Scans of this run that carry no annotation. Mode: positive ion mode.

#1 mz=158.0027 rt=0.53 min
strong (>30%): 97.008 106.992 125.003
medium (5-30%): 78.998

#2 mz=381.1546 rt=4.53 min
strong (>30%): 157.101 173.096 199.112 201.091 211.112 213.127 215.106 227.108 229.122 243.101 253.123 257.117 271.097 271.133 275.128 285.112 289.144 299.128 303.124 317.102 317.139 327.123 335.151 345.134 346.131 363.146 364.138 381.159

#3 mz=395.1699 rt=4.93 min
strong (>30%): 157.101 171.117 173.096 215.107 225.127 227.107 229.122 243.101 243.137 257.117 271.097 271.133 285.113 285.149 299.128 313.143 317.140 331.118 331.154 341.139 349.128 349.167 359.150 360.150 377.122 377.162 378.159 395.175

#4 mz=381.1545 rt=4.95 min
strong (>30%): 157.101 171.117 173.096 187.112 199.112 201.091 211.112 213.127 215.107 229.122 243.101 243.138 257.117 271.133 273.149 275.128 285.112 289.144 299.128 303.124 317.139 321.135 335.150 345.134 346.131 363.146 364.140 381.158

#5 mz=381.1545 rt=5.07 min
strong (>30%): 157.101 159.117 171.117 173.096 187.112 201.091 203.107 211.112 213.127 215.107 229.122 243.102 243.138 257.117 271.133 275.128 285.112 289.144 299.128 299.164 303.124 317.139 335.150 345.134 345.171 363.145 364.140 381.159

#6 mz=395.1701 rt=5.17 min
strong (>30%): 171.117 199.112 201.091 213.127 225.127 227.106 229.122 243.138 253.122 257.117 267.138 271.097 271.133 285.149 299.128 313.144 317.139 331.117 331.154 341.139 349.128 349.166 359.149 360.149 377.122 377.162 378.160 395.174

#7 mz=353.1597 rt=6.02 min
strong (>30%): 119.086 145.101 159.117 161.096 162.128 171.117 173.096 185.133 187.112 201.127 205.122 215.107 229.122 233.117 243.138 247.133 257.117 261.148 271.133 275.128 289.144 293.139 307.155 317.139 318.141 335.149 336.152 353.158

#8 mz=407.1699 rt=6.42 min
strong (>30%): 241.123 301.143 329.138 343.153 371.145 389.159 407.169
medium (5-30%): 107.086 119.086 145.101 157.101 171.117 173.097 223.113 255.138 269.151 283.132 297.148 311.127 315.159 325.143 325.180 329.175 343.191 361.164 371.191 389.198 390.154

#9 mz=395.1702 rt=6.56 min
strong (>30%): 107.086 157.101 159.117 171.117 173.096 201.128 211.112 215.107 229.123 243.139 253.123 257.117 257.153 271.133 285.149 289.144 299.128 303.159 313.143 313.180 317.139 331.154 349.166 359.148 360.151 377.160 378.157 395.169

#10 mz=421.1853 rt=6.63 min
strong (>30%): 95.086 107.086 119.086 157.101 171.117 173.096 187.112 189.091 213.127 215.106 241.124 255.138 269.153 279.138 283.133 297.148 311.164 315.159 325.143 329.176 339.159 343.154 357.170 361.167 375.180 385.161 403.173 404.177

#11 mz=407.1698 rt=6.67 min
strong (>30%): 283.133 297.149 329.139 343.155 361.165 371.187 389.153 389.197 407.167
medium (5-30%): 119.086 133.101 171.117 187.112 199.112 225.127 227.107 241.122 255.138 269.118 269.151 301.143 311.128 315.159 325.143 325.180 329.174 343.191 371.152

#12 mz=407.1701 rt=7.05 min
strong (>30%): 329.138 343.191 389.151 389.203 407.166
medium (5-30%): 107.086 123.081 133.102 183.116 185.096 185.133 215.106 227.107 255.138 269.121 269.154 283.133 297.149 301.144 311.128 311.164 325.144 325.180 329.175 343.154 361.162 371.186 372.189

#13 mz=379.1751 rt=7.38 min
strong (>30%): 107.086 133.101 157.101 159.117 171.117 173.096 185.133 213.127 227.108 237.128 241.122 255.138 259.133 269.154 273.149 283.133 297.148 301.144 315.159 316.162 319.154 333.169 343.154 344.157 361.164 361.202 362.166 379.174

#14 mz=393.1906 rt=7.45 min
strong (>30%): 107.086 119.086 123.081 133.101 157.101 171.117 173.096 199.112 213.127 227.107 227.143 255.138 269.154 273.149 287.165 297.149 301.143 311.164 315.159 329.174 333.171 347.185 357.169 358.172 361.165 375.180 376.182 393.196

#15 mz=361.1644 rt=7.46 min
strong (>30%): 297.149 315.159 343.154 361.163
medium (5-30%): 145.101 157.101 159.117 161.096 171.117 183.117 185.096 195.117 199.111 209.132 213.091 213.127 227.143 237.128 241.122 255.138 269.154 273.149 283.133 297.185 301.144 325.143 325.180 343.191

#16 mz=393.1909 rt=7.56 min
strong (>30%): 119.086 157.102 171.117 211.112 213.128 227.107 229.123 241.122 255.138 269.154 273.149 283.169 287.165 297.149 311.164 315.160 329.175 347.185 357.170 358.172 375.180 376.182 393.195
medium (5-30%): 107.086 145.102 185.132 227.142 343.154

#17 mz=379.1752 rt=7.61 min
strong (>30%): 107.086 119.086 133.101 157.101 161.096 171.117 199.112 213.128 231.138 241.123 255.138 259.134 269.154 273.149 283.133 287.164 301.144 315.159 315.195 319.155 333.169 343.153 343.190 344.157 361.164 361.203 362.167 379.173

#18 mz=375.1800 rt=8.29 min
strong (>30%): 357.169 375.179
medium (5-30%): 93.070 107.086 119.086 145.101 157.102 169.101 171.117 209.132 213.127 223.149 237.127 241.122 251.144 255.138 269.153 279.139 283.133 283.169 297.148 311.164 315.159 329.175 339.158 339.196 343.153 357.207

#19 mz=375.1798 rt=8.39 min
strong (>30%): 375.179
medium (5-30%): 95.086 107.086 119.086 121.101 133.101 145.102 157.101 171.117 187.112 209.133 213.128 237.128 241.122 255.138 269.154 283.170 297.149 311.164 311.200 315.159 325.144 329.174 339.159 339.196 343.152 357.169 357.207

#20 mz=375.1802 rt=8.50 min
strong (>30%): 375.179
medium (5-30%): 81.070 95.086 121.101 133.101 145.101 159.117 171.117 195.117 197.133 199.112 209.133 211.112 223.149 227.107 255.137 269.154 279.137 283.170 297.149 311.164 311.201 315.160 329.175 331.188 339.159 357.169 357.203

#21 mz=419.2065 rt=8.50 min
strong (>30%): 93.071 107.086 109.065 121.101 123.081 133.102 135.081 145.102 149.096 157.102 159.117 171.117 183.117 185.096 211.112 225.128 229.122 281.154 295.169 313.180 327.160 341.175 355.189 383.145 383.186 387.180 401.196 402.200

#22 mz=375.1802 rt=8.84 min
strong (>30%): 357.167 375.178
medium (5-30%): 105.070 107.086 119.086 133.102 145.101 157.101 159.117 171.117 187.112 195.117 209.133 211.148 225.128 227.143 237.128 269.154 297.149 297.185 311.164 311.201 315.159 329.174 339.158 339.196 343.154 357.206

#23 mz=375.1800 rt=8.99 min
strong (>30%): 357.209 375.178
medium (5-30%): 107.086 119.086 133.101 145.101 157.101 161.096 187.112 209.133 223.149 241.123 251.143 269.154 283.170 297.149 297.185 311.164 311.202 315.159 315.196 329.175 329.212 339.159 339.195 343.154 343.191 357.170

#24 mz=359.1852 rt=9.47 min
strong (>30%): 359.184
medium (5-30%): 95.086 107.086 109.065 109.102 119.086 133.101 145.101 157.101 159.117 169.101 173.096 185.133 195.116 197.133 211.148 215.107 225.127 239.144 253.160 281.154 285.148 295.169 299.165 313.180 327.160 341.174 341.212

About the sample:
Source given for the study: environmental samples
Acquired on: Q Exactive
Preparation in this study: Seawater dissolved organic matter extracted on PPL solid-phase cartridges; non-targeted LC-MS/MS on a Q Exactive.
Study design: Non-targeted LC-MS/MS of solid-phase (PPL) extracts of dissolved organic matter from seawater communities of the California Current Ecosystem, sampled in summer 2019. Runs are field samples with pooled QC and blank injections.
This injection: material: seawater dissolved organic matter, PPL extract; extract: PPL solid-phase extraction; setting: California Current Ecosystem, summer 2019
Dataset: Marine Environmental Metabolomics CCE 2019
